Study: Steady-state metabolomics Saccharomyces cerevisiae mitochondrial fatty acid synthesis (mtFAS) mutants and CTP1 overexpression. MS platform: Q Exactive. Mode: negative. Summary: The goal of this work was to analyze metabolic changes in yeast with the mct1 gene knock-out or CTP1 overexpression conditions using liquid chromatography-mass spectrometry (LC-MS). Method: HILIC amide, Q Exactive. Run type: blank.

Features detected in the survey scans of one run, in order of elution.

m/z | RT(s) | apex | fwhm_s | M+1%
238.110 | 141 | 9.1e5 | 3 | -
187.099 | 141 | 1.5e6 | 2 | -
297.134 | 141 | 1.3e6 | 2 | -
175.099 | 141 | 1.2e6 | 2 | -
202.110 | 141 | 9.8e5 | 2 | -
174.067 | 142 | 4.1e6 | 4 | -
138.068 | 142 | 3.8e6 | 3 | -
135.057 | 142 | 3.6e6 | 4 | -
97.041 | 142 | 3.0e6 | 4 | -
178.062 | 142 | 3.0e6 | 3 | -
176.083 | 142 | 2.8e6 | 3 | -
165.078 | 142 | 2.7e6 | 3 | -
197.083 | 142 | 2.5e6 | 4 | -
203.094 | 142 | 2.5e6 | 4 | -
213.078 | 142 | 2.2e6 | 4 | -
215.094 | 142 | 2.1e6 | 3 | -
133.060 | 142 | 2.1e6 | 5 | -
117.046 | 142 | 2.1e6 | 4 | -
242.105 | 142 | 2.0e6 | 3 | -
140.047 | 142 | 1.8e6 | 4 | -
180.078 | 142 | 1.8e6 | 4 | -
186.067 | 142 | 1.7e6 | 4 | -
147.057 | 142 | 1.7e6 | 6 | -
131.062 | 142 | 1.6e6 | 3 | -
149.083 | 142 | 1.4e6 | 2 | -
122.073 | 142 | 1.4e6 | 3 | -
188.083 | 142 | 1.3e6 | 4 | -
219.089 | 142 | 1.3e6 | 5 | -
231.089 | 142 | 1.2e6 | 4 | -
137.072 | 142 | 1.1e6 | 5 | -
111.057 | 142 | 1.1e6 | 6 | -
258.100 | 142 | 1.1e6 | 3 | -
149.072 | 142 | 1.1e6 | 6 | -
246.099 | 142 | 1.1e6 | 4 | -
179.094 | 142 | 1.0e6 | 9 | -
227.094 | 142 | 9.5e5 | 4 | -
254.105 | 142 | 8.8e5 | 3 | -
217.109 | 142 | 8.8e5 | 4 | -
205.110 | 142 | 8.7e5 | 4 | -
129.046 | 142 | 1.6e6 | 3 | -
129.034 | 142 | 1.4e6 | 9 | -
82.041 | 143 | 4.1e6 | 2 | -
217.073 | 143 | 1.7e6 | 4 | -
96.960 | 143 | 1.1e6 | 10 | -
103.018 | 143 | 1.0e6 | 1 | -
162.894 | 143 | 1.0e6 | 9 | -
108.046 | 143 | 8.7e5 | 3 | -
154.062 | 143 | 1.4e6 | 3 | -
112.041 | 143 | 1.4e6 | 2 | -
153.031 | 143 | 1.3e6 | 4 | -
192.042 | 143 | 1.1e6 | 2 | -
141.031 | 143 | 1.1e6 | 4 | -
139.015 | 143 | 1.1e6 | 2 | -
168.042 | 143 | 1.1e6 | 2 | -
166.026 | 143 | 1.1e6 | 2 | -
182.057 | 143 | 1.1e6 | 2 | -
221.068 | 143 | 1.1e6 | 3 | -
219.052 | 143 | 9.7e5 | 2 | -
155.047 | 143 | 9.7e5 | 2 | -
167.046 | 143 | 9.6e5 | 1 | -
165.067 | 143 | 9.4e5 | 4 | -
209.068 | 143 | 9.0e5 | 2 | -
179.046 | 143 | 9.0e5 | 2 | -
127.015 | 143 | 8.9e5 | 4 | -
129.034 | 144 | 9.2e5 | 2 | -
198.079 | 147 | 3.6e6 | 2 | -
156.057 | 147 | 3.5e6 | 2 | -
183.068 | 147 | 3.2e6 | 2 | -
142.041 | 147 | 3.1e6 | 2 | -
115.030 | 147 | 2.8e6 | 2 | -
169.052 | 147 | 2.1e6 | 2 | -
225.089 | 147 | 2.0e6 | 1 | -
228.089 | 147 | 1.9e6 | 2 | -
119.062 | 147 | 1.7e6 | 2 | -
212.058 | 147 | 9.7e5 | 1 | -
82.041 | 147 | 3.8e6 | 1 | -
200.058 | 147 | 1.7e6 | 1 | -
141.021 | 147 | 1.7e6 | 1 | -
170.047 | 147 | 1.4e6 | 2 | -
121.028 | 147 | 1.4e6 | 1 | -
103.018 | 147 | 8.8e5 | 1 | -
165.935 | 148 | 1.6e6 | 3 | -
135.971 | 148 | 1.3e6 | 2 | -
114.937 | 148 | 9.8e5 | 1 | -
98.025 | 148 | 3.0e6 | 3 | -
113.036 | 148 | 1.4e6 | 4 | -
86.025 | 148 | 1.0e6 | 8 | -
127.052 | 149 | 1.4e6 | 4 | -
98.036 | 149 | 1.0e6 | 5 | -
81.046 | 149 | 4.1e6 | 1 | -
96.057 | 149 | 4.0e6 | 2 | -
104.026 | 149 | 2.1e6 | 4 | -
94.030 | 149 | 2.0e6 | 4 | -
132.061 | 149 | 1.8e6 | 1 | -
107.038 | 149 | 1.7e6 | 2 | -
94.041 | 149 | 1.4e6 | 5 | -
96.046 | 149 | 8.8e5 | 3 | -
95.917 | 150 | 9.4e5 | 4 | -
126.031 | 150 | 1.2e6 | 4 | -
194.057 | 150 | 9.2e5 | 3 | -
